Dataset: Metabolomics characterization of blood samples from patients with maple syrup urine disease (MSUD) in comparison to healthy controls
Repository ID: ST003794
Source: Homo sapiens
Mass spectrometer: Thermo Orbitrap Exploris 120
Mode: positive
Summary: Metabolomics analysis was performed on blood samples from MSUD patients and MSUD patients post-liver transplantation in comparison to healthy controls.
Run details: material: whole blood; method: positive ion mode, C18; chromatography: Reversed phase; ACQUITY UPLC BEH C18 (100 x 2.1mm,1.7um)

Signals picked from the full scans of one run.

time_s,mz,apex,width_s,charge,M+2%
202,745.4183,1.4e6,3,-,-
203,73.5323,1.5e7,3,-,-
203,82.0142,1.0e7,8,-,-
203,384.1972,2.5e6,3,2,-
203,256.4673,2.1e6,3,3,-
203,83.5395,8.5e5,8,-,-
203,190.0893,4.5e6,5,-,-
204,88.0761,6.3e6,9,-,-
204,245.1854,1.1e6,3,-,-
204,329.1184,8.6e5,4,-,-
205,261.1437,1.6e6,4,-,-
205,171.5789,1.3e6,3,-,-
205,162.5736,1.0e6,4,-,-
205,86.0968,3.5e6,2,-,-
206,462.9380,7.9e5,4,-,-
207,194.0809,1.0e7,4,1,-
207,262.0554,2.7e6,3,-,-
207,216.0627,1.2e6,3,-,-
207,280.0658,1.0e6,4,-,-
207,202.1284,8.9e5,23,-,-
207,230.0894,1.6e6,4,2,-
207,86.0968,3.6e6,11,-,-
207,378.1652,1.4e6,3,-,-
207,218.5815,9.7e5,3,-,-
208,396.1754,2.6e6,4,-,-
208,73.5323,1.5e7,4,-,-
208,84.0955,2.0e6,10,-,-
209,85.1016,2.1e6,61,-,-
209,172.0697,1.1e6,14,-,-
210,100.0246,1.2e7,3,-,-
210,202.0858,8.6e5,4,-,-
210,85.0845,1.5e7,3,-,-
210,95.0442,7.8e6,8,-,-
210,346.1964,3.0e6,4,1,-
211,195.1013,2.6e6,229,-,-
211,357.2850,1.2e6,6,-,-
211,219.1124,1.0e6,3,-,-
211,209.1644,1.0e6,7,-,-
211,187.1074,9.5e5,3,-,-
211,82.0142,1.0e7,7,-,-
211,398.2045,7.3e6,4,1,40
211,425.2234,3.9e6,5,1,17
211,91.0577,3.1e6,72,-,-
211,378.2144,3.0e6,4,1,-
211,202.1314,2.7e6,3,2,-
211,408.2332,2.5e6,5,1,-
211,476.3053,1.7e6,3,-,-
212,362.2404,1.5e7,6,1,-
212,385.3163,7.8e6,6,1,-
212,322.2481,7.5e6,6,1,-
212,95.0442,8.5e6,2,-,-
212,88.0761,6.2e6,5,-,-
212,74.0326,2.5e6,3,-,-
213,114.0735,9.3e6,12,-,-
213,83.0860,5.7e6,40,-,-
213,190.6231,1.0e6,5,-,-
213,82.0142,1.1e7,2,-,-
213,103.1120,8.5e6,23,-,-
214,132.1018,9.8e6,8,-,-
214,95.0442,9.4e6,2,-,-
214,214.0625,3.8e6,3,1,26
214,85.1015,2.0e6,5,-,-
215,102.0916,1.1e7,12,-,-
215,114.0735,8.4e6,3,1,-
215,245.1854,1.1e6,3,-,-
216,102.1280,1.4e7,16,-,-
216,335.1050,1.2e7,3,1,4
216,84.0659,1.3e6,2,-,-
216,104.0626,1.1e6,5,-,-
216,184.0834,8.0e5,34,-,-
217,94.0651,8.8e5,4,-,-
218,85.0782,1.2e6,24,-,-
218,82.0142,1.0e7,8,-,-
218,74.0328,3.0e6,7,-,-
218,639.8552,8.6e5,3,-,-
219,114.0735,8.5e6,4,1,-
220,95.0442,9.1e6,7,-,-
220,113.0598,1.3e6,125,-,-
221,520.3314,1.7e6,3,-,-
221,243.1333,9.5e5,4,-,-
221,102.0916,1.1e7,9,-,-
221,74.0329,2.8e6,5,-,-
222,88.0761,6.3e6,9,-,-
223,95.0442,9.9e6,4,-,-
223,506.5818,1.2e6,5,3,-
223,437.8629,1.1e6,6,3,-
223,778.8863,1.9e6,6,-,-
224,464.2509,9.8e5,3,-,-
224,789.3685,8.9e5,6,-,-
224,1036.5083,1.2e6,8,3,-
225,783.3762,2.5e6,7,1,-
225,627.1018,1.5e6,5,-,-
225,84.0961,1.5e6,6,-,-
225,784.1268,1.1e6,6,-,-
225,777.6330,8.8e6,7,2,-
225,530.2609,8.8e5,3,3,-
226,777.8838,1.2e7,8,2,-
226,132.1018,9.5e6,22,-,-
226,104.0625,1.1e6,5,-,-
226,627.3022,9.8e5,6,-,-
227,102.0916,1.0e7,9,-,-
227,103.1120,8.2e6,5,-,-
227,783.8774,1.6e6,8,-,-
227,783.1253,1.6e6,6,-,-
227,626.9018,1.5e6,4,-,-
227,281.0948,1.2e6,3,-,-
227,467.3215,9.9e5,4,-,-
227,103.5608,1.1e7,39,-,-
227,778.6360,3.2e6,8,-,-
227,74.0327,2.9e6,8,-,-
227,783.6267,2.6e6,5,-,-
228,114.0735,9.5e6,18,-,-
228,81.5210,1.8e6,74,-,-
228,789.1179,8.7e5,7,-,-
228,85.0847,1.4e7,4,-,-
228,564.3577,1.9e6,3,1,-
228,626.7010,1.1e6,5,-,-
229,84.0782,1.8e6,11,-,-
230,88.0761,6.2e6,14,-,-
231,86.0968,3.5e6,17,-,-
231,118.0350,1.6e6,32,-,-
232,98.5123,1.3e6,23,-,-
233,84.0961,1.8e6,6,-,-
233,759.5703,8.6e5,6,-,-
233,100.0246,1.4e7,24,-,-
233,103.1119,7.1e6,3,-,-
233,759.1707,2.5e6,10,-,-
233,948.4624,1.7e6,3,2,-
233,763.3637,1.1e6,8,-,-
234,85.0847,1.5e7,3,-,-
234,759.3714,1.6e6,5,-,-
234,695.0379,1.5e6,3,3,-
234,102.0916,1.1e7,9,-,-
234,84.0669,2.1e6,3,-,-
234,742.3805,1.3e6,5,-,-
234,947.9608,8.3e5,7,-,-
236,758.9712,2.3e6,9,-,-
236,198.1274,1.3e6,6,-,-
236,763.5648,1.1e6,7,-,-
236,217.1064,9.7e5,3,-,-
236,298.2217,8.4e5,21,-,-
236,84.0784,2.0e6,7,-,-
236,948.7120,1.5e6,10,-,-
236,608.3834,1.4e6,2,-,-
236,89.0713,1.0e6,79,-,-
236,494.9212,9.1e5,5,-,-
236,758.5704,8.6e5,6,-,-
237,281.1952,1.8e6,18,-,-
237,84.0841,1.7e6,7,-,-
237,95.0493,1.1e6,19,-,-
237,763.1628,8.0e5,8,-,-
237,94.0653,1.2e6,7,-,-
237,303.1769,1.8e6,17,-,-
237,495.0885,1.4e6,8,-,-
238,495.2554,1.4e6,7,-,-
238,104.0625,1.1e6,8,-,-
238,758.7710,2.1e6,7,-,-
239,103.5608,1.4e7,15,-,-
239,100.0246,1.4e7,8,-,-
239,104.0610,1.7e6,15,-,-
240,260.1850,9.3e6,3,1,-
240,172.1329,2.0e6,10,-,-
240,249.1843,1.9e6,308,-,-
240,948.2129,1.3e6,10,-,-
240,574.2878,1.1e6,2,3,-
240,95.0442,1.2e7,20,-,-
240,145.0344,2.3e6,155,-,-
240,88.9907,8.2e5,39,-,-
241,102.0916,1.2e7,7,-,-
242,82.0142,1.3e7,21,-,-
242,84.0953,2.2e6,9,-,-
242,594.3064,1.8e6,3,-,-
242,170.1173,1.6e6,3,-,-
242,188.1279,8.9e5,4,-,-
242,151.0751,8.5e5,7,-,-
243,88.0761,6.5e6,7,-,-
243,652.4103,8.7e5,2,-,-
243,335.2219,7.9e5,2,-,-
244,742.8808,1.0e6,3,-,-
244,736.1626,8.0e5,6,-,-
244,125.9862,2.4e6,185,-,-
245,82.0142,1.4e7,13,-,-
245,83.0859,5.2e6,23,-,-
245,289.1571,2.4e6,4,-,-
245,742.1302,1.8e6,6,2,-
245,74.0327,3.3e6,15,-,-
245,279.1695,1.8e6,4,-,-
245,495.2558,1.6e6,4,-,-
245,104.0625,1.1e6,6,-,-
245,598.2982,7.7e5,16,-,-
246,475.3246,9.2e6,3,1,-
246,238.1596,6.7e6,4,2,-
246,594.1056,3.5e6,13,-,-
246,498.4000,2.8e6,4,1,-
246,435.3318,2.0e6,4,-,-
246,470.3692,1.6e6,3,-,-
246,594.7075,9.4e5,5,-,-
246,511.2884,4.2e6,3,1,41
246,491.2983,1.8e6,3,1,-
246,347.2030,1.7e6,10,-,-
